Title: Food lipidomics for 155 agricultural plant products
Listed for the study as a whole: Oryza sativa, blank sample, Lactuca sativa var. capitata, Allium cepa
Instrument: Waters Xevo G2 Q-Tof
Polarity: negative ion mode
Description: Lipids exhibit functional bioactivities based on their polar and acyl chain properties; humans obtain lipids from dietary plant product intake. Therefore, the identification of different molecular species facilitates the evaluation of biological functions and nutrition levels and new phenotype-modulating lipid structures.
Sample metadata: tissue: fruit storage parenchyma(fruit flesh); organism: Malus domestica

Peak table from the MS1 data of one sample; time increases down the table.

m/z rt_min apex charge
143.866 0.15 2.1e2 -
127.872 0.16 1.0e2 -
206.967 0.17 3.6e2 -
257.815 0.17 2.2e2 -
160.839 0.17 2.0e2 -
130.042 0.17 9.0e1 -
223.846 0.17 2.7e2 -
162.841 0.18 3.2e2 -
197.810 0.18 4.3e2 -
122.894 0.18 2.1e2 -
252.998 0.18 1.6e2 -
255.825 0.20 3.9e2 -
125.871 0.21 3.7e2 -
107.022 0.21 1.8e2 -
136.052 0.21 1.6e2 -
144.874 0.21 1.5e2 -
119.022 0.22 1.6e2 -
866.204 0.23 3.8e2 -
169.876 0.23 2.8e2 -
425.088 0.27 3.4e2 -
159.032 0.27 3.2e2 -
147.030 0.27 3.0e2 -
182.841 0.27 2.0e2 -
115.038 0.27 2.0e2 -
101.932 0.30 3.5e2 -
307.083 0.30 2.4e2 -
552.023 0.35 3.0e2 -
487.108 0.35 1.9e2 -
322.712 0.36 3.9e2 -
320.720 0.36 3.6e2 -
144.880 0.36 1.2e2 -
191.018 0.38 2.1e2 -
134.990 0.40 2.0e2 -
132.866 0.41 3.7e2 -
206.974 0.41 3.3e2 -
136.863 0.41 2.8e2 -
187.939 0.41 1.7e2 -
184.918 0.41 9.6e1 -
177.913 0.42 1.1e2 -
146.038 0.42 1.9e2 -
